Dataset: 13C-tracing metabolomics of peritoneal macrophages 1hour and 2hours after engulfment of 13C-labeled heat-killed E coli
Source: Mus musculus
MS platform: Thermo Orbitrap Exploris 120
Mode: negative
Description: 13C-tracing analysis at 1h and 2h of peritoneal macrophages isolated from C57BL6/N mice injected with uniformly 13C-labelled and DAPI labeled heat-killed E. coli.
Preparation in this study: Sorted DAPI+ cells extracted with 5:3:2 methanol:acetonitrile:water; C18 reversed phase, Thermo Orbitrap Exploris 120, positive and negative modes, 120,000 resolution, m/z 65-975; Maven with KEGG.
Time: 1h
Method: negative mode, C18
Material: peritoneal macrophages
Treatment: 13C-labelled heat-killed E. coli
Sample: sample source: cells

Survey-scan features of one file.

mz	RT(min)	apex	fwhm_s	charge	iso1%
425.186	3.71	4.8e5	6	1	27
802.556	3.71	4.7e5	6	1	44
724.486	3.71	4.7e5	2	2	91
772.529	3.71	4.6e5	5	1	56
768.555	3.71	4.2e5	3	-	-
685.463	3.71	3.6e5	2	2	90
128.010	3.71	3.4e5	3	-	-
792.554	3.71	3.4e5	3	1	56
241.073	3.71	3.0e5	4	-	-
726.545	3.71	2.7e5	2	1	48
874.491	3.71	2.5e5	5	1	68
201.958	3.71	2.5e5	6	-	-
820.543	3.71	2.5e5	12	1	82
132.954	3.71	2.3e5	6	-	-
845.610	3.71	2.1e5	3	-	-
773.634	3.71	2.0e5	5	-	-
611.384	3.71	1.9e5	8	-	-
200.986	3.71	1.6e5	2	-	-
193.028	3.71	1.1e5	1	-	-
761.561	3.71	8.3e4	8	-	-
826.559	3.71	6.8e4	3	-	-
716.524	3.71	7.2e5	42	1	43
698.471	3.71	7.2e5	2	2	79
467.287	3.71	6.2e5	9	1	23
78.919	3.71	6.0e5	34	-	-
847.647	3.71	5.7e5	21	1	56
702.597	3.71	4.9e5	7	1	30
700.529	3.71	4.8e5	11	1	50
365.164	3.71	4.3e5	7	-	-
128.035	3.71	4.3e5	4	-	-
375.070	3.71	3.9e5	2	-	-
687.479	3.71	3.7e5	2	2	70
795.530	3.71	3.6e5	6	-	-
723.480	3.71	2.7e5	3	2	88
94.981	3.71	2.5e5	2	-	-
765.527	3.71	2.4e5	19	-	-
724.528	3.71	2.1e5	3	-	-
850.646	3.71	1.7e5	1	-	-
736.487	3.71	1.7e5	3	2	120
753.564	3.71	1.5e5	2	-	-
215.093	3.71	1.5e5	4	-	-
728.560	3.71	1.3e5	11	-	-
420.152	3.71	1.1e5	2	-	-
674.470	3.71	1.1e5	2	-	-
187.061	3.71	1.0e5	4	-	-
293.176	3.71	1.0e5	10	-	-
710.973	3.71	1.0e5	3	-	-
465.308	3.71	9.7e4	5	-	-
227.041	3.71	9.7e4	3	-	-
854.591	3.71	8.9e4	4	-	-
215.033	3.71	7.6e4	3	-	-
185.082	3.71	7.6e4	4	-	-
838.561	3.72	7.4e5	2	1	50
103.040	3.72	6.9e5	2	-	-
820.565	3.72	4.4e5	25	-	-
287.994	3.72	4.0e5	4	-	-
75.009	3.72	3.2e5	2	-	-
361.278	3.72	2.7e5	5	-	-
835.533	3.72	2.4e5	2	-	-
836.545	3.72	2.4e5	2	1	56
821.629	3.72	2.1e5	2	-	-
762.529	3.72	2.0e5	2	-	-
161.100	3.72	1.9e5	5	-	-
72.993	3.72	1.9e5	2	-	-
268.059	3.72	1.7e5	5	-	-
161.046	3.72	1.7e5	4	-	-
558.334	3.72	1.6e5	2	-	-
371.138	3.72	1.3e5	8	-	-
804.573	3.72	1.3e5	4	-	-
830.588	3.72	1.2e5	5	-	-
83.394	3.72	1.2e5	5	-	-
551.363	3.72	9.5e4	6	-	-
231.087	3.72	8.9e4	3	-	-
825.584	3.72	8.6e4	3	-	-
85.029	3.72	8.1e4	4	-	-
165.019	3.72	7.1e5	2	-	-
792.575	3.72	6.2e5	3	1	38
871.691	3.72	4.5e5	2	1	48
760.513	3.72	4.4e5	2	-	-
844.608	3.72	4.3e5	2	-	-
885.550	3.72	4.0e5	2	1	45
812.545	3.72	3.8e5	2	1	45
417.341	3.72	3.4e5	6	-	-
172.958	3.72	3.4e5	2	-	-
826.597	3.72	3.3e5	3	1	32
341.109	3.72	3.2e5	2	-	-
868.608	3.72	3.1e5	3	1	51
547.422	3.72	2.7e5	4	1	44
834.529	3.72	2.6e5	2	-	-
850.491	3.72	2.5e5	4	1	43
852.612	3.72	2.4e5	3	1	64
118.970	3.72	2.1e5	2	-	-
829.572	3.72	2.1e5	6	-	-
331.284	3.72	2.1e5	4	-	-
208.935	3.72	1.9e5	3	-	-
401.130	3.72	1.8e5	2	-	-
845.675	3.72	1.8e5	2	-	-
866.591	3.72	1.7e5	2	-	-
145.051	3.72	1.7e5	5	-	-
747.565	3.72	1.6e5	3	1	51
